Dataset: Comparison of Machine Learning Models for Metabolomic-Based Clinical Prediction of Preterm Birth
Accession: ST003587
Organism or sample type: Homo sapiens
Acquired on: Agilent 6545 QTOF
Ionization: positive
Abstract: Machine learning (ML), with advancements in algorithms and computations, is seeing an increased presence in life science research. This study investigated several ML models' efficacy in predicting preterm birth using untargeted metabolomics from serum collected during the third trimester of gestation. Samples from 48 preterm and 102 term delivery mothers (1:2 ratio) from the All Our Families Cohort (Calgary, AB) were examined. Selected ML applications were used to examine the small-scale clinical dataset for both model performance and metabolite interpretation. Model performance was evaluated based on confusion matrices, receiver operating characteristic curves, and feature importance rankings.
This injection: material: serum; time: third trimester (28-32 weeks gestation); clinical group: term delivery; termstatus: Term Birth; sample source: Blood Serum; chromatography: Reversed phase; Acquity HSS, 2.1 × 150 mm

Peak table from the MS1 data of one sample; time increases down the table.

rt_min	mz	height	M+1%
1.30	143.032	9.0e2	-
1.30	153.014	4.6e2	-
1.30	235.997	3.9e2	-
1.31	124.508	5.3e2	-
1.31	176.065	7.8e2	-
1.31	111.020	5.9e2	-
1.31	240.084	4.9e2	-
1.31	174.014	4.5e2	-
1.31	191.078	3.9e2	-
1.32	273.094	8.2e2	-
1.32	162.017	8.0e2	-
1.32	357.007	5.2e2	-
1.33	337.041	1.1e3	-
1.33	244.994	1.9e3	-
1.33	327.190	8.0e2	-
1.34	201.073	1.5e3	-
1.34	175.047	6.9e2	-
1.34	244.081	6.0e2	-
1.34	81.009	4.7e2	-
1.34	261.094	1.6e3	-
1.34	228.084	1.1e3	-
1.34	224.128	5.9e2	-
1.34	203.089	4.3e2	-
1.35	289.089	1.2e3	-
1.35	241.068	4.4e2	-
1.36	199.058	1.9e3	-
1.36	215.069	7.9e2	-
1.38	172.060	1.0e3	-
1.38	168.063	1.1e3	-
1.39	137.019	6.8e2	-
1.39	269.054	2.1e3	-
1.39	94.504	1.7e3	-
1.39	188.000	8.5e2	-
1.39	85.498	6.7e2	-
1.39	238.013	6.4e2	-
1.39	98.983	4.4e2	-
1.40	103.023	1.2e3	-
1.40	259.025	7.6e2	-
1.40	131.929	4.3e2	-
1.40	112.530	1.2e3	-
1.41	66.004	2.6e3	-
1.41	192.979	1.9e3	-
1.41	77.513	7.6e2	-
1.41	114.025	5.0e2	-
1.41	286.044	4.4e2	-
1.42	193.997	9.7e2	-
1.42	87.020	6.6e2	-
1.42	155.030	5.5e2	-
1.42	156.036	4.6e2	-
1.42	80.993	4.4e2	-
1.42	209.059	8.4e2	-
1.42	198.989	4.4e2	-
1.42	158.051	4.4e2	-
1.43	182.985	5.1e2	-
1.44	75.010	1.8e3	-
1.44	135.946	5.3e2	-
1.44	88.510	4.5e2	-
1.44	146.973	4.3e2	-
1.44	161.029	4.1e2	-
1.45	191.972	6.3e2	-
1.47	215.053	2.5e3	-
1.47	162.998	7.7e2	-
1.47	249.028	1.0e3	-
1.48	201.030	4.3e2	-
1.50	154.047	2.0e3	-
1.50	176.029	5.4e2	-
1.51	250.105	7.2e2	-
1.51	232.026	6.4e2	-
1.52	354.143	4.9e2	-
1.54	393.190	7.5e2	-
1.54	329.142	4.2e2	-
1.54	285.178	6.8e2	-
1.54	327.095	5.8e2	-
1.55	154.084	2.7e3	-
1.55	280.091	1.8e3	-
1.55	216.055	1.1e3	-
1.55	308.101	4.0e2	-
1.55	262.096	1.3e3	-
1.55	191.023	4.3e2	-
1.56	189.007	5.2e2	-
1.56	217.154	4.9e2	-
1.56	163.048	1.4e3	-
1.56	254.110	9.0e2	-
1.57	232.129	2.4e3	-
1.57	109.076	6.6e2	-
1.57	148.097	4.6e2	-
1.57	128.070	1.5e3	-
1.57	98.060	5.8e2	-
1.57	312.121	4.6e2	-
1.58	86.060	8.1e2	-
1.58	100.076	6.8e2	-
1.58	190.108	5.1e2	-
1.58	260.112	4.6e2	-
1.58	230.158	4.0e2	-
1.59	178.010	4.2e2	-
1.59	170.079	7.5e2	-
1.60	289.150	8.3e2	-
1.61	138.053	1.1e3	-
1.61	242.100	4.1e2	-
1.61	182.080	1.3e3	-
1.61	251.136	6.7e2	-
1.62	199.058	2.1e3	-
1.62	167.079	1.1e3	-
1.62	240.084	5.4e2	-
1.62	171.073	6.9e2	-
1.63	181.026	5.8e2	-
1.63	156.063	5.7e2	-
1.66	186.056	1.5e3	-
1.66	245.099	1.2e3	-
1.66	87.020	4.9e2	-
1.66	189.007	4.0e2	-
1.67	225.123	5.0e2	-
1.67	150.052	1.5e3	-
1.67	72.937	7.8e2	-
1.67	241.068	5.6e2	-
1.67	247.104	3.9e2	-
1.68	289.089	2.5e3	11
1.68	175.108	1.6e3	-
1.68	204.123	1.0e3	-
1.68	244.080	4.7e2	-
1.68	198.989	4.2e2	-
1.68	111.968	4.0e2	-
1.68	118.028	4.8e2	-
1.68	85.498	4.5e2	-
1.69	164.107	4.8e2	-
1.70	88.075	1.1e3	-
1.70	200.128	5.8e2	-
1.70	98.026	4.0e2	-
1.71	162.036	9.9e2	-
1.72	171.063	2.1e3	-
1.72	185.079	1.9e3	-
1.72	146.118	1.2e3	-
1.72	323.064	5.2e2	-
1.72	90.091	4.5e2	-
1.73	56.964	4.6e2	-
1.73	96.044	4.3e2	-
1.73	237.035	1.0e3	-
1.74	175.060	2.0e3	-
1.74	136.526	4.6e2	-
1.74	314.120	4.4e2	-
1.75	165.063	8.4e2	-
1.75	116.013	7.0e2	-
1.75	183.063	4.5e2	-
1.75	115.964	3.9e2	-
1.75	152.069	1.4e3	-
1.76	184.058	1.2e3	-
1.76	197.079	3.9e2	-
1.77	115.527	6.1e2	-
1.77	166.048	5.0e2	-
1.77	133.052	2.2e3	-
1.77	212.089	1.5e3	-
1.77	135.101	6.2e2	-
1.77	284.111	5.2e2	-
1.77	96.033	4.1e2	-
1.78	219.054	1.2e3	-
1.78	190.108	7.6e2	-
1.78	89.940	4.3e2	-
1.78	155.068	1.7e3	-
1.78	107.541	1.2e3	-
1.78	69.515	7.2e2	-
1.78	109.023	6.9e2	-
1.78	179.079	5.4e2	-
1.78	327.096	4.1e2	-
1.78	210.988	4.0e2	-
1.79	143.001	9.9e2	-
1.79	124.991	6.3e2	-
1.79	104.026	5.3e2	-
1.79	166.018	4.3e2	-
1.79	269.030	3.9e2	-
1.79	189.008	1.8e3	-
1.79	97.991	5.8e2	-
1.79	233.099	4.8e2	-
1.80	169.058	1.1e3	-
1.80	77.513	5.3e2	-
1.80	361.078	4.2e2	-
1.81	293.090	1.3e3	-
1.81	217.098	5.1e2	-
1.81	299.107	4.8e2	-
1.81	90.028	4.1e2	-
1.81	141.049	8.8e2	-
1.81	252.039	4.6e2	-
1.81	152.100	4.0e2	-
1.81	98.984	3.9e2	-
1.82	203.139	8.5e2	-
1.82	303.035	6.1e2	-
1.83	189.052	1.3e3	-
1.83	168.123	1.0e3	-
1.83	89.060	6.6e2	-
1.84	90.948	1.9e3	-
1.88	255.084	8.8e2	-
1.88	227.052	8.1e2	-
1.88	176.128	5.7e2	-
1.90	293.147	9.7e2	-
1.91	259.079	1.8e3	-
1.91	210.074	1.2e3	-
1.91	275.109	1.1e3	-
1.91	269.185	4.4e2	-
1.92	99.034	7.4e2	-
1.92	90.091	1.8e3	-
1.92	137.998	1.3e3	-
1.92	196.095	7.5e2	-
1.92	189.124	6.0e2	-
1.92	124.544	5.6e2	-
1.92	276.131	4.8e2	-
1.92	170.079	4.3e2	-
1.92	202.039	3.9e2	-
1.93	202.107	7.0e2	-
1.93	157.047	5.9e2	-
1.93	149.037	4.7e2	-
1.93	171.020	1.9e3	-
1.93	184.058	1.1e3	-
1.95	181.058	7.8e2	-
1.95	184.094	7.4e2	-
1.95	217.154	4.3e2	-
1.95	168.035	4.2e2	-
1.96	223.082	4.1e2	-
1.96	155.030	4.4e2	-
1.97	147.003	2.4e3	-
1.97	100.076	1.9e3	-
1.97	277.059	6.1e2	-
1.97	166.040	3.9e2	-
1.97	113.523	2.1e3	-
1.97	139.034	1.6e3	-
1.97	217.038	4.6e2	-
1.98	154.084	6.7e2	-
1.98	273.094	6.3e2	-
1.99	258.109	4.3e2	-
1.99	182.079	1.1e3	-
1.99	172.133	8.9e2	-
2.00	418.192	1.6e3	-
2.00	211.094	5.1e2	-
2.00	204.123	2.5e3	-
2.00	234.133	1.6e3	-
2.02	239.078	8.4e2	-
2.02	247.072	7.0e2	-
2.03	183.063	1.1e3	-
2.03	89.940	4.1e2	-
2.03	162.091	8.0e2	-
2.05	253.118	5.7e2	-
2.07	262.128	7.1e2	-
2.07	83.085	5.1e2	-
2.07	321.141	4.6e2	-
2.08	170.155	4.0e2	-
2.08	201.073	1.1e3	-
2.08	289.125	5.0e2	-
2.09	88.075	4.8e2	-
2.10	142.939	5.5e2	-
2.10	188.128	4.7e2	-
2.11	159.065	5.1e2	-
2.11	144.048	5.0e2	-
2.12	122.097	9.1e2	-
2.12	180.063	5.5e2	-
2.13	198.074	1.5e3	-
2.17	191.079	1.3e3	-
2.18	168.063	2.5e3	-
2.18	187.094	1.0e3	-
2.18	210.112	7.2e2	-
2.19	101.060	9.9e2	-
2.19	163.034	4.7e2	-
2.20	227.052	2.2e3	-
2.20	166.047	5.2e2	-
2.21	259.078	6.5e2	-
2.21	100.024	3.9e2	-
2.22	277.065	1.2e3	-
2.23	98.518	2.7e3	-
2.23	179.030	5.8e2	-
2.23	299.047	1.5e3	-
2.23	136.028	9.4e2	-
2.23	263.020	4.5e2	-
2.24	124.028	2.6e3	-
2.24	247.049	2.4e3	-
2.24	139.036	2.2e3	-
2.24	173.012	1.5e3	-
2.24	212.000	5.4e2	-
2.24	56.964	4.4e2	-
2.25	240.084	6.7e2	-
2.25	943.988	4.6e2	-
2.26	171.063	2.2e3	-
2.26	157.047	2.0e3	-
2.26	98.060	4.3e2	-
2.26	120.042	4.3e2	-
2.28	107.951	1.0e3	-
2.28	204.123	1.1e3	-
2.28	164.920	6.9e2	-
2.28	61.509	5.3e2	-
2.30	247.129	9.1e2	-
2.30	214.077	5.2e2	-
2.32	214.118	5.8e2	-
2.32	180.063	4.9e2	-
2.34	158.082	4.8e2	-
2.34	228.969	5.2e2	-
2.35	237.113	6.3e2	-
2.36	127.039	6.5e2	-
2.37	149.021	1.5e3	-
2.38	152.069	1.0e3	-
2.38	155.068	5.1e2	-
2.40	99.003	1.1e3	-
2.40	188.123	4.1e2	-
2.40	242.100	5.6e2	-
2.41	91.504	4.7e2	-
2.44	211.094	6.3e2	-
2.44	69.515	4.9e2	-
2.44	111.092	1.5e3	-
2.44	334.173	5.0e2	-
2.44	217.099	4.8e2	-
2.45	157.096	2.3e3	-
2.45	305.084	7.0e2	-
2.45	197.079	5.2e2	-
2.45	112.991	4.4e2	-
2.45	136.075	6.2e2	-
2.45	229.104	5.4e2	-
2.45	125.986	5.0e2	-
2.45	279.100	4.7e2	-
2.45	77.513	4.3e2	-
2.46	100.998	4.2e2	-
2.46	82.021	4.4e2	-
2.47	78.997	1.7e3	-
2.47	202.144	1.2e3	-
2.47	192.065	5.7e2	-
2.47	163.034	1.9e3	-
2.49	215.052	5.9e2	-
2.49	169.047	1.9e3	-
2.49	275.109	1.6e3	-
2.51	201.073	5.4e2	-
2.52	181.058	4.4e2	-
2.53	243.083	1.0e3	-
2.53	226.105	6.5e2	-
2.53	257.099	4.3e2	-
2.55	172.096	1.7e3	-
2.55	283.165	9.1e2	-
2.55	148.544	4.2e2	-
2.55	123.033	4.0e2	-
2.56	102.046	1.3e3	-
2.56	282.119	1.1e3	-
2.56	118.065	1.0e3	-
2.56	225.123	6.5e2	-
2.56	301.999	4.3e2	-
2.56	93.070	1.5e3	-
2.56	167.068	1.4e3	-
2.56	105.069	1.2e3	-
2.56	119.072	9.4e2	-
2.56	148.076	5.8e2	-
2.56	266.010	5.2e2	-
2.57	250.038	1.5e3	-
2.57	77.039	1.0e3	-
2.57	369.111	4.3e2	-
2.57	79.054	4.6e2	-
2.58	280.091	1.1e3	-
2.58	296.080	7.6e2	-
2.59	191.079	7.9e2	-
2.59	108.052	3.9e2	-
2.60	324.160	7.8e2	-
2.60	179.068	4.3e2	-
2.60	279.131	4.6e2	-
2.61	175.107	1.5e3	-
2.61	211.056	4.8e2	-
2.61	185.078	2.0e3	-
2.61	92.536	1.2e3	-
2.61	273.094	4.4e2	-
2.62	306.150	9.1e2	-
2.62	189.043	1.9e3	-
2.62	229.068	1.9e3	-
2.62	265.154	5.9e2	-
2.63	328.138	1.6e3	21
2.63	118.046	7.6e2	-
2.64	87.080	5.4e2	-
2.66	310.127	7.0e2	-
2.66	222.128	7.8e2	-
2.66	221.127	7.0e2	-
2.66	187.057	4.1e2	-
2.67	90.028	9.1e2	-
2.67	184.028	7.4e2	-
2.67	159.065	5.3e2	-
2.67	203.053	1.7e3	-
2.68	78.521	4.2e2	-
2.68	224.090	4.0e2	-
2.68	116.070	3.9e2	-
2.69	90.091	2.3e3	-
2.69	82.021	4.3e2	-
2.69	155.068	4.2e2	-
2.70	173.080	1.3e3	-
2.70	158.118	2.0e3	-
2.70	216.054	5.3e2	-
2.71	261.059	5.4e2	-
2.72	204.123	1.8e3	-
2.72	114.092	1.2e3	-
2.72	106.041	5.6e2	-
2.72	239.078	4.3e2	-
2.72	125.071	1.8e3	-
2.72	285.178	1.4e3	-
2.73	100.998	4.0e2	-
2.76	181.095	2.6e3	-
2.76	180.101	9.2e2	-
2.77	187.094	1.2e3	-
2.77	186.074	5.3e2	-
2.77	194.117	4.7e2	-
2.77	231.084	6.6e2	-
2.78	139.076	7.7e2	-
2.78	80.993	7.1e2	-
2.78	205.044	2.0e3	-
